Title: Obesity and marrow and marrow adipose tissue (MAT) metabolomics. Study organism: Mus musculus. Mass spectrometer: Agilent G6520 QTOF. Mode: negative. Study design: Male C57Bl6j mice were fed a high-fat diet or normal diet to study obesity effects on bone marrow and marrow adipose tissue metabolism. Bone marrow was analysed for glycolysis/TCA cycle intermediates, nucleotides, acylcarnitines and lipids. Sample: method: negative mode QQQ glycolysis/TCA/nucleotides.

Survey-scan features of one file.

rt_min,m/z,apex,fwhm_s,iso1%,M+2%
20.41,390.135,7.9e2,17,-,-
20.41,420.229,7.4e2,11,-,-
20.43,617.355,7.4e2,16,-,-
20.43,235.925,7.3e2,19,-,-
20.45,447.272,1.2e3,12,-,-
20.45,477.270,1.1e3,12,-,-
20.45,367.071,9.7e2,13,-,-
20.46,152.988,1.2e3,7,-,-
20.46,270.901,8.5e2,20,-,-
20.48,317.098,1.3e3,15,-,-
20.48,253.021,1.3e3,19,-,-
20.48,681.354,9.5e2,40,-,-
20.48,475.286,9.3e2,10,-,-
20.50,299.824,8.9e2,50,-,-
20.50,519.285,8.7e2,9,46,-
20.50,174.061,7.7e2,41,-,-
20.51,418.236,1.3e3,21,-,-
20.51,636.359,7.7e2,22,-,-
20.55,367.890,9.6e2,12,-,-
20.56,458.227,1.0e3,59,-,-
20.56,435.285,8.5e2,24,-,-
20.58,347.093,1.6e3,67,-,-
20.58,477.276,1.2e3,7,-,-
20.58,289.103,9.4e2,7,-,-
20.58,287.067,7.4e2,32,-,-
20.61,156.947,1.2e3,59,-,-
20.61,315.113,7.7e2,8,-,-
20.65,474.846,9.4e2,114,-,-
20.66,699.364,1.0e3,8,-,-
20.68,348.886,1.0e3,33,-,-
20.68,177.043,9.0e2,42,-,-
20.70,418.231,1.5e3,53,-,-
20.70,527.283,1.0e3,16,-,-
20.70,398.867,8.6e2,18,-,-
20.70,377.090,8.0e2,30,-,-
20.71,317.102,9.8e2,13,-,-
20.73,500.274,9.0e2,18,-,-
20.73,545.302,8.2e2,17,-,-
20.75,464.273,1.2e3,176,-,-
20.75,367.889,7.4e2,11,-,-
20.76,519.280,8.3e2,13,-,-
20.76,636.365,8.0e2,40,-,-
20.76,528.296,7.5e2,36,-,-
20.78,256.240,1.1e3,29,-,-
20.78,474.851,8.9e2,20,-,-
20.80,475.279,1.2e3,8,-,-
20.80,317.097,1.2e3,17,-,-
20.80,447.266,9.9e2,13,-,-
20.80,432.271,7.7e2,30,-,-
20.80,544.302,7.4e2,9,-,-
20.81,543.296,8.3e2,45,-,-
20.81,196.991,7.7e2,14,-,-
20.83,502.268,1.5e3,54,-,-
20.83,270.901,1.5e3,15,-,-
20.83,208.073,7.5e2,26,-,-
20.85,673.348,1.2e3,54,-,-
20.85,398.868,8.8e2,27,-,-
20.86,272.886,8.3e2,13,-,-
20.86,358.161,8.0e2,28,-,-
20.88,591.328,8.7e2,36,-,-
20.88,435.285,7.5e2,7,-,-
20.90,329.929,1.1e3,116,-,-
20.90,459.310,8.0e2,7,-,-
20.90,360.149,7.6e2,21,-,-
20.91,253.019,1.2e3,10,-,-
20.91,276.052,1.1e3,35,-,-
20.91,119.019,1.1e3,17,-,-
20.93,663.350,1.5e3,70,-,-
20.93,474.258,1.1e3,26,-,-
20.93,581.354,7.6e2,10,-,-
20.95,194.911,1.5e3,38,-,-
20.95,665.338,9.2e2,41,-,-
20.95,165.023,7.9e2,5,-,-
20.95,375.190,7.4e2,11,-,-
20.96,368.891,1.0e3,12,-,-
20.96,275.109,7.9e2,15,-,-
20.98,434.301,1.5e3,97,-,-
20.98,348.883,1.1e3,15,-,-
21.00,532.320,1.4e3,49,-,-
21.00,389.126,1.3e3,60,-,-
21.00,527.284,1.0e3,39,-,-
21.00,435.288,9.9e2,28,-,-
21.00,605.349,8.2e2,56,57,-
21.01,326.026,1.5e3,205,-,-
21.01,545.300,9.9e2,18,-,-
21.03,250.985,1.6e3,17,-,-
21.03,444.869,8.0e2,106,-,-
21.05,177.045,1.0e3,17,-,-
21.06,446.241,1.6e3,26,-,-
21.06,637.349,1.2e3,65,-,-
21.06,475.281,9.4e2,8,-,-
21.06,655.350,7.4e2,30,-,-
21.08,477.268,1.3e3,36,-,-
21.08,395.872,9.0e2,96,-,-
21.08,291.103,8.8e2,6,-,-
21.08,221.845,7.6e2,71,-,-
21.09,477.272,1.3e3,22,-,-
21.09,485.270,1.0e3,75,-,-
21.11,331.920,1.0e3,9,-,-
21.11,419.278,8.3e2,7,-,-
21.13,565.276,8.9e2,11,-,-
21.14,449.295,1.6e3,172,-,-
21.14,408.286,1.3e3,91,-,-
21.14,531.303,1.3e3,16,-,-
21.14,304.066,1.0e3,41,-,-
21.14,367.893,9.3e2,23,-,-
21.14,420.226,8.5e2,11,-,-
21.14,431.184,8.3e2,30,-,-
21.14,367.067,8.0e2,32,-,-
21.14,545.292,7.8e2,18,-,-
21.14,683.344,7.5e2,110,-,-
21.16,256.240,1.1e3,23,-,-
21.16,389.129,1.0e3,7,-,-
21.18,270.900,9.9e2,9,-,-
21.18,270.939,9.6e2,9,-,-
21.18,519.281,9.4e2,33,-,-
21.19,491.270,1.2e3,13,-,-
21.19,367.892,8.2e2,18,-,-
21.19,500.269,8.1e2,10,-,-
21.19,177.039,7.7e2,7,-,-
21.19,450.315,7.3e2,48,-,-
21.21,331.108,1.3e3,20,-,-
21.21,317.101,1.1e3,22,-,-
21.23,194.908,1.4e3,6,-,-
21.23,502.271,1.2e3,17,-,-
21.23,166.977,1.2e3,8,-,-
21.23,372.139,8.6e2,79,-,-
21.24,491.278,1.3e3,12,-,-
21.24,390.257,1.2e3,96,-,-
21.24,317.096,9.4e2,10,-,-
21.24,459.314,9.3e2,28,42,-
21.24,235.928,8.5e2,8,-,-
21.24,332.141,8.0e2,15,-,-
21.24,439.881,7.4e2,35,-,-
21.26,506.302,9.0e2,53,-,-
21.26,664.343,7.9e2,43,-,-
21.26,398.864,7.9e2,15,-,-
21.26,275.108,7.6e2,12,-,-
21.28,447.273,1.4e3,18,-,-
21.28,475.283,1.1e3,9,-,-
21.29,402.997,1.3e3,10,-,-
21.29,581.357,8.6e2,52,-,-
21.29,681.354,8.4e2,93,-,-
21.29,358.161,7.9e2,37,-,-
21.31,517.290,1.6e3,15,-,-
21.31,348.887,1.1e3,12,-,-
21.31,276.052,1.0e3,36,-,-
21.31,544.308,9.6e2,48,-,-
21.33,419.224,1.0e3,8,-,-
21.33,514.297,9.6e2,54,-,-
21.33,435.292,9.2e2,12,-,-
21.34,331.104,1.3e3,9,-,-
21.36,331.921,1.0e3,7,-,-
21.36,209.065,8.4e2,23,-,-
21.38,418.234,1.3e3,64,-,-
21.38,219.848,1.0e3,78,-,-
21.38,288.071,1.0e3,56,-,-
21.39,531.306,1.3e3,53,-,-
21.39,673.342,1.1e3,17,50,-
21.39,299.823,9.3e2,27,-,-
21.39,545.300,7.4e2,19,-,-
21.41,119.016,1.1e3,13,-,-
21.41,445.251,9.8e2,10,-,-
21.43,605.350,8.9e2,39,-,-
21.44,446.247,1.4e3,9,-,-
21.44,194.912,1.3e3,13,-,-
21.44,272.887,8.3e2,13,-,-
21.44,415.183,8.3e2,21,-,-
21.46,119.020,1.2e3,26,-,-
21.46,445.242,1.1e3,9,-,-
21.46,460.240,9.6e2,37,-,-
21.48,297.826,1.3e3,201,-,-
21.48,502.278,1.3e3,9,-,-
21.48,304.069,9.6e2,10,-,-
21.48,343.999,8.8e2,11,-,-
21.49,276.056,1.0e3,6,-,-
21.51,450.323,9.2e2,11,-,-
21.53,419.217,1.2e3,43,-,-
21.53,471.265,9.0e2,21,-,-
21.54,248.045,1.1e3,11,-,-
21.54,543.296,7.6e2,17,-,-
21.56,250.984,1.5e3,33,-,-
21.56,447.267,9.0e2,20,-,-
21.58,532.316,1.2e3,27,-,-
21.58,516.292,1.0e3,26,-,-
21.59,529.299,1.6e3,12,-,-
21.61,517.284,1.4e3,140,-,-
21.61,348.886,1.1e3,14,-,-
21.61,233.059,1.1e3,9,-,-
21.61,284.271,1.1e3,53,-,-
21.61,390.130,9.4e2,26,-,-
21.63,347.095,1.4e3,11,-,-
21.63,474.256,1.0e3,8,-,-
21.64,699.360,9.1e2,61,-,-
21.64,208.073,7.4e2,30,-,-
21.68,249.977,1.5e3,49,-,-
21.68,499.282,1.2e3,55,-,-
21.68,637.340,1.2e3,26,44,-
21.68,368.888,8.3e2,32,-,-
21.69,491.275,1.4e3,35,-,-
21.69,260.923,1.3e3,97,-,-
21.69,309.106,1.3e3,20,-,-
21.69,474.265,1.1e3,6,-,-
21.69,475.276,1.0e3,6,-,-
21.71,516.295,9.0e2,6,-,-
21.72,471.258,9.7e2,8,-,-
21.72,367.890,9.2e2,67,-,-
21.72,332.140,8.6e2,17,-,-
21.74,365.893,1.6e3,88,-,-
21.74,352.862,1.1e3,134,-,-
21.76,502.269,1.4e3,19,-,-
21.76,275.222,8.6e2,64,-,-
21.77,331.103,1.1e3,19,-,-
21.77,343.997,1.1e3,16,-,-
21.77,348.879,1.1e3,26,-,-
21.77,177.042,9.5e2,13,-,-
21.77,673.352,9.1e2,22,-,-
21.77,404.996,9.1e2,26,-,-
21.79,579.333,1.1e3,58,-,-
21.79,476.337,8.9e2,7,46,-
21.79,275.109,7.6e2,64,-,-
21.81,477.270,1.2e3,27,-,-
21.81,474.256,8.6e2,8,-,-
21.82,309.103,1.2e3,8,-,-
21.82,256.239,1.2e3,42,-,-
21.82,317.101,8.7e2,19,-,-
21.84,347.091,1.4e3,12,29,-
21.86,673.341,9.1e2,11,-,-
21.86,304.067,8.3e2,24,-,-
21.86,404.991,8.1e2,13,-,-
21.86,401.200,8.0e2,29,-,-
21.87,212.933,1.5e3,170,-,-
21.89,276.054,9.4e2,40,-,-
21.89,506.297,8.5e2,17,-,-
21.89,527.280,7.7e2,15,-,-
21.91,403.000,1.3e3,124,-,-
21.92,233.063,1.2e3,15,-,-
21.92,440.880,1.1e3,12,-,-
21.92,341.037,1.1e3,46,-,-
21.92,471.266,8.1e2,13,-,-
21.94,173.078,7.5e2,101,-,-
21.96,442.872,1.4e3,84,-,-
21.96,390.255,1.1e3,30,-,-
21.96,830.105,1.0e3,9,32,-
21.97,445.245,1.2e3,20,-,-
22.01,663.352,1.4e3,18,-,-
22.01,119.021,9.6e2,9,-,-
22.01,408.287,9.6e2,23,-,-
22.01,516.290,9.5e2,43,-,-
22.02,119.015,8.8e2,12,-,-
22.04,250.981,1.3e3,31,-,-
22.04,389.124,9.7e2,47,-,-
22.04,372.870,8.3e2,53,-,-
22.04,420.233,7.4e2,12,-,-
22.06,673.347,9.7e2,55,-,-
22.06,475.283,8.7e2,13,-,-
22.07,447.274,9.8e2,13,-,-
22.07,289.094,8.3e2,19,-,-
22.09,331.103,1.1e3,13,-,-
22.09,434.305,1.0e3,11,-,-
22.09,546.318,8.8e2,43,-,-
22.09,230.919,8.1e2,41,-,-
22.11,506.302,7.8e2,22,-,-
22.12,636.362,7.6e2,92,-,-
22.14,390.129,8.6e2,17,-,-
22.14,665.334,7.6e2,11,-,-
22.16,309.105,1.3e3,62,-,-
22.16,380.910,8.8e2,53,-,-
22.16,275.222,7.6e2,48,-,-
22.17,519.279,8.0e2,34,-,-
22.19,419.217,1.2e3,35,-,-
22.19,637.342,1.1e3,30,-,-
22.19,347.094,1.1e3,10,-,-
22.19,543.301,7.5e2,19,-,-
22.19,174.061,7.4e2,13,-,-
22.21,475.287,8.4e2,10,-,-
22.22,348.882,1.1e3,45,-,-
22.22,532.319,1.1e3,25,-,-
22.24,531.303,1.0e3,28,-,-
22.24,235.925,9.9e2,133,-,-
22.26,209.067,9.6e2,58,-,-
22.27,299.823,8.5e2,32,-,-
22.29,475.276,9.6e2,31,-,-
22.29,188.984,8.0e2,15,-,-
22.29,450.317,7.6e2,12,-,-
22.31,473.273,1.6e3,148,-,-
22.31,371.873,8.9e2,32,-,-
22.32,499.285,1.1e3,48,-,-
22.32,309.103,1.1e3,9,-,-
22.32,506.292,7.4e2,7,-,-
22.34,477.271,1.3e3,86,-,-
22.34,214.920,8.9e2,13,-,-
22.34,356.999,8.8e2,102,-,-
22.35,329.924,1.0e3,25,-,-
22.35,514.299,7.9e2,8,-,-
22.35,432.270,7.6e2,27,-,-
22.37,260.922,1.4e3,42,-,-
22.37,408.286,1.0e3,48,-,-
22.37,661.375,8.3e2,83,-,-
22.37,289.103,7.8e2,10,-,-
22.39,398.867,1.0e3,81,35,-
22.39,445.242,9.9e2,21,-,-
22.39,209.063,7.6e2,10,-,-
22.40,699.355,9.4e2,39,-,-
22.40,664.339,7.6e2,59,-,-
22.42,490.284,1.5e3,80,-,-
22.42,250.981,1.3e3,13,-,-
22.42,502.270,1.2e3,52,-,-
22.42,249.977,1.0e3,19,-,-
22.42,474.266,8.0e2,12,-,-
22.44,486.258,1.4e3,175,-,-
22.44,341.034,9.2e2,14,-,-
22.44,289.096,7.7e2,14,-,-
22.45,316.068,1.1e3,23,-,-
22.47,194.912,1.2e3,40,-,-
22.47,579.333,8.6e2,69,-,-
22.49,532.317,9.9e2,45,43,-
22.49,287.064,7.9e2,13,-,-
22.50,276.935,1.6e3,24,-,-
22.50,284.271,1.1e3,72,-,-
22.50,299.821,9.4e2,14,-,-
22.50,485.270,8.8e2,82,-,-
22.52,248.047,1.0e3,69,-,-
22.52,219.847,9.2e2,64,-,-
22.52,209.066,9.0e2,48,-,-
22.52,341.035,8.6e2,33,-,-
22.52,471.259,8.3e2,7,-,-
22.54,405.000,8.2e2,33,-,-
22.55,434.301,1.2e3,37,-,-
22.55,412.827,8.3e2,62,-,-
22.57,253.020,1.2e3,60,-,-
22.57,416.273,1.2e3,55,-,-
22.57,331.108,1.0e3,10,-,-
22.57,367.891,1.0e3,56,-,-
22.57,332.142,7.7e2,29,-,-
22.57,401.206,7.5e2,10,-,-
22.59,214.917,1.1e3,255,-,-
22.59,328.964,8.0e2,21,-,-
22.62,352.859,1.1e3,12,-,-
22.62,419.219,9.7e2,33,-,-
22.62,276.055,8.4e2,46,-,-
22.64,460.243,8.0e2,25,-,-
22.64,681.350,7.8e2,6,-,-
22.65,347.093,1.0e3,12,-,-
22.65,197.043,9.6e2,8,-,-
22.65,317.102,8.4e2,15,-,-
22.67,331.103,1.1e3,28,-,-
22.67,637.346,9.2e2,35,-,-
22.67,195.035,7.6e2,11,-,-
22.69,445.253,9.2e2,19,-,-
22.69,471.261,7.7e2,17,-,-
22.70,249.975,7.8e2,10,-,-
22.72,418.233,1.3e3,98,-,-
22.74,531.311,9.7e2,24,-,-
22.74,250.983,8.9e2,11,-,-
22.75,316.065,8.6e2,14,-,-
22.77,329.095,1.5e3,17,-,-
22.77,260.925,1.3e3,9,-,-
22.77,491.276,1.1e3,46,-,-
22.77,389.124,8.5e2,10,-,-
22.79,426.028,1.1e3,10,-,-
22.79,326.026,1.1e3,74,-,-
22.79,390.257,9.9e2,87,-,-
22.80,197.041,1.3e3,45,-,-
22.80,249.977,8.3e2,46,-,-
22.84,233.063,1.1e3,22,-,-
22.84,188.983,8.8e2,29,-,-
22.84,174.062,7.9e2,23,-,-
22.85,348.885,1.1e3,14,-,-
22.85,347.092,9.9e2,50,-,-
22.85,681.354,8.2e2,15,-,-
22.85,474.267,7.9e2,22,-,-
22.87,531.301,1.0e3,30,-,-
22.89,331.104,9.0e2,12,-,-
22.89,288.070,8.6e2,56,-,-
22.89,546.311,7.4e2,9,-,-
22.90,329.927,1.2e3,50,-,-
22.90,371.873,8.9e2,34,-,-
22.90,471.264,8.1e2,34,-,-
22.90,389.132,7.9e2,14,-,-
22.92,260.923,1.5e3,22,-,-
22.94,235.926,1.1e3,125,-,-
22.94,460.239,8.9e2,53,-,-
22.95,119.017,9.2e2,10,-,-
22.97,527.282,9.4e2,80,-,-
22.98,316.066,1.1e3,40,-,-
22.98,238.982,9.5e2,72,-,-
22.98,663.352,9.2e2,16,-,-
22.98,445.248,8.5e2,9,-,-
22.98,435.286,8.0e2,15,-,-
22.98,219.848,7.8e2,19,-,-
22.98,516.287,7.8e2,12,-,-
23.00,529.290,1.3e3,9,-,-
23.00,255.825,1.1e3,99,-,-
23.02,331.923,1.3e3,88,-,-
23.02,248.046,8.5e2,23,-,-
23.05,270.900,7.8e2,12,-,-
23.07,472.255,1.1e3,18,-,-
23.07,287.065,7.6e2,18,-,-
23.08,434.300,1.1e3,70,-,-
